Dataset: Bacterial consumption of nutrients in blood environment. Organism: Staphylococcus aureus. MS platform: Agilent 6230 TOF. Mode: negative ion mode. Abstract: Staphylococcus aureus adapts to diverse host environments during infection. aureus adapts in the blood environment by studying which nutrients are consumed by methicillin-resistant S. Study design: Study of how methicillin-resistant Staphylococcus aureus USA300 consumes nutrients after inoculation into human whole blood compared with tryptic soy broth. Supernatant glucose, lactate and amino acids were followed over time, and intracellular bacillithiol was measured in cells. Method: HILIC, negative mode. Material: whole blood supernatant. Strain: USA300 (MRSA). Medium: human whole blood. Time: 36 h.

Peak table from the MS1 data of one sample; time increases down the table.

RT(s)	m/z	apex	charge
110	341.043	1.2e4	-
110	351.064	1.1e4	-
110	475.108	1.0e4	-
110	469.128	1.0e4	-
110	481.172	9.8e3	-
110	518.217	9.3e3	-
110	255.989	8.5e3	-
110	536.206	7.6e3	-
110	232.039	7.3e3	-
111	592.237	3.3e4	1
111	225.019	1.8e4	-
111	771.500	1.5e4	1
111	477.226	1.4e4	-
111	504.184	1.2e4	-
111	284.985	1.1e4	-
111	176.841	1.1e4	-
111	533.215	1.1e4	-
111	495.188	1.0e4	-
111	378.913	8.5e3	-
111	696.354	7.2e3	-
112	1055.891	2.2e4	-
112	154.964	2.0e4	-
112	489.122	2.0e4	-
112	1056.962	1.7e4	-
112	122.975	1.6e4	-
112	785.515	1.1e4	-
112	690.216	1.1e4	-
112	446.097	8.6e3	-
112	946.729	8.0e3	-
113	197.806	3.1e4	-
113	195.809	2.5e4	-
113	92.927	1.9e4	-
113	591.149	1.8e4	-
113	199.803	1.7e4	-
113	178.840	1.7e4	-
113	485.149	1.6e4	-
113	433.187	1.5e4	-
113	265.997	1.5e4	-
113	317.028	1.4e4	-
113	1057.907	1.1e4	-
113	809.081	1.1e4	-
113	180.838	9.4e3	-
113	239.053	9.1e3	-
113	499.177	8.5e3	-
113	137.968	8.5e3	-
113	1053.872	7.6e3	-
113	652.352	7.1e3	-
114	848.752	1.8e4	-
114	161.968	1.8e4	-
114	94.924	1.3e4	-
114	266.978	1.2e4	-
114	494.251	1.2e4	-
114	711.105	1.2e4	-
114	431.165	1.1e4	-
114	284.045	9.2e3	-
114	221.953	9.2e3	-
114	929.041	7.0e3	-
114	701.048	6.9e3	-
115	619.826	9.3e3	-
115	864.726	9.0e3	-
115	70.946	8.6e3	-
115	1027.000	7.6e3	-
115	330.880	6.7e3	-
116	750.775	2.5e4	-
116	200.095	2.1e4	-
116	129.019	1.9e4	-
116	202.087	1.4e4	-
116	766.755	1.2e4	-
116	679.806	1.0e4	-
116	152.009	1.0e4	-
116	649.258	9.2e3	-
116	188.024	6.5e3	-
117	154.926	3.0e4	-
117	468.140	1.9e4	-
117	160.057	1.6e4	-
117	668.803	1.6e4	-
117	597.183	1.4e4	-
117	248.030	1.4e4	-
117	548.814	1.3e4	-
117	320.072	1.2e4	-
117	156.925	1.1e4	-
117	682.338	9.8e3	-
117	161.004	9.7e3	-
117	195.936	9.6e3	-
117	587.266	9.3e3	-
117	581.833	8.7e3	-
117	72.992	8.5e3	-
117	570.821	8.3e3	-
117	194.036	8.3e3	-
117	690.784	8.0e3	-
117	772.759	7.6e3	-
117	232.927	7.6e3	-
117	674.781	7.0e3	-
117	739.784	6.6e3	-
117	325.089	6.4e3	-
118	256.067	3.0e4	-
118	136.028	2.8e4	-
118	454.124	2.4e4	-
118	652.798	2.4e4	-
118	234.024	2.3e4	-
118	219.043	2.1e4	-
118	144.033	1.7e4	-
118	380.085	1.4e4	-
118	370.159	1.4e4	-
118	199.968	1.4e4	-
118	486.104	1.3e4	-
118	146.034	1.2e4	-
118	456.845	1.2e4	-
118	274.903	1.1e4	-
118	376.159	1.1e4	-
118	75.008	8.8e3	-
118	450.839	8.7e3	-
118	137.031	7.7e3	-
118	668.318	7.5e3	-
118	788.765	7.2e3	-
119	198.024	2.9e4	-
119	352.966	2.4e4	-
119	318.080	2.1e4	-
119	554.821	1.8e4	-
119	112.038	1.4e4	-
119	244.063	1.4e4	-
119	132.028	1.2e4	-
119	388.111	1.2e4	-
119	385.130	1.1e4	-
119	469.123	1.1e4	-
119	340.070	1.1e4	-
119	240.031	1.1e4	-
119	527.243	9.8e3	-
119	478.064	8.8e3	-
119	470.115	6.6e3	-
120	509.285	3.2e4	1
120	216.928	2.7e4	-
120	595.274	2.7e4	-
120	341.978	2.5e4	-
120	1087.020	2.5e4	-
120	265.994	2.4e4	-
120	376.058	2.4e4	-
120	609.279	2.1e4	-
120	185.022	2.1e4	-
120	625.231	1.8e4	-
120	511.301	1.8e4	-
120	483.269	1.7e4	-
120	619.286	1.7e4	-
120	223.042	1.6e4	-
120	581.248	1.6e4	-
120	249.970	1.5e4	-
120	213.015	1.5e4	-
120	406.103	1.0e4	-
120	337.049	8.0e3	-
120	637.306	7.7e3	-
120	242.036	7.4e3	-
120	525.167	7.1e3	-
120	635.293	6.6e3	-
120	232.044	6.6e3	-
120	508.198	6.5e3	-
121	326.039	2.1e4	-
121	484.106	1.9e4	-
121	667.237	1.8e4	-
121	361.120	1.5e4	-
121	765.211	1.3e4	-
121	381.082	1.2e4	-
121	325.010	1.0e4	-
121	602.214	8.3e3	-
121	885.169	7.2e3	-
121	414.885	7.1e3	-
121	239.055	6.6e3	-
121	214.016	6.5e3	-
121	787.194	6.4e3	-
122	693.250	2.6e4	1
122	289.004	2.0e4	-
122	597.287	1.2e4	-
122	489.197	1.1e4	-
122	639.311	7.4e3	-
122	653.319	6.7e3	-
123	268.987	1.4e4	-
123	310.004	1.2e4	-
123	678.889	1.0e4	-
123	310.996	9.3e3	-
123	549.234	8.8e3	-
123	598.281	7.8e3	-
123	532.249	7.6e3	-
124	537.895	3.1e4	-
124	453.035	2.0e4	-
124	635.872	2.0e4	-
124	601.210	2.0e4	-
124	439.015	1.5e4	-
124	755.833	1.3e4	-
124	475.226	1.3e4	-
124	624.326	9.9e3	-
124	502.182	8.1e3	-
124	290.001	7.8e3	-
124	174.010	7.5e3	-
124	345.054	7.2e3	-
124	462.218	6.6e3	-
124	296.038	6.2e3	-
125	555.236	3.2e4	1
125	583.267	2.9e4	1
125	439.919	2.6e4	-
125	182.029	1.2e4	-
125	515.913	1.1e4	-
